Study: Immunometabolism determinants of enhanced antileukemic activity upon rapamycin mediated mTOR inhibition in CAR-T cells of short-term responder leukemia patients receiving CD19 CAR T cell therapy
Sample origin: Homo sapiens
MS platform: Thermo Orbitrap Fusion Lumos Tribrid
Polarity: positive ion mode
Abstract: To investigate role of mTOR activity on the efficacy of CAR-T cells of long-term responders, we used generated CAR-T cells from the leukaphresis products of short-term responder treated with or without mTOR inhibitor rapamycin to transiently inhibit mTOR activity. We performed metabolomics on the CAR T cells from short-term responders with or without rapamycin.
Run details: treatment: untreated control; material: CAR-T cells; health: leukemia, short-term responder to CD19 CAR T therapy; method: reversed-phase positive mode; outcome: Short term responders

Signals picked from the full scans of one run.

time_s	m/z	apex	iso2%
842	237.2215	3.9e5	-
842	287.1483	3.5e5	-
842	448.2905	3.4e5	-
842	444.2955	3.3e5	-
842	587.3037	3.2e5	-
842	286.1650	3.2e5	-
842	507.3872	6.6e5	-
842	239.2006	3.4e5	-
842	518.3322	2.8e5	-
843	327.0781	1.5e6	-
843	184.1122	4.9e5	-
843	490.3011	3.7e5	-
843	439.1939	3.7e5	-
843	485.2357	3.6e5	-
843	424.2542	3.3e5	-
843	591.2978	3.2e5	-
843	111.0440	2.9e5	-
843	371.2415	2.7e5	-
844	524.2744	1.0e6	-
844	413.1784	4.6e5	-
844	409.1839	3.1e5	-
844	409.2949	3.0e5	-
844	368.3157	2.8e5	-
844	117.9594	2.7e5	-
844	376.1966	2.7e5	-
844	100.0136	4.6e5	-
844	483.2942	4.2e5	-
844	571.3089	3.5e5	-
844	433.2933	3.5e5	-
844	757.5568	2.9e5	-
844	500.3581	2.8e5	-
845	439.2693	4.0e5	-
845	474.2699	3.5e5	-
845	475.2520	3.1e5	-
845	411.3108	3.1e5	-
845	613.3197	4.6e5	-
845	471.2576	3.4e5	-
845	365.1570	3.2e5	-
845	343.2112	3.2e5	-
846	116.0526	1.1e6	-
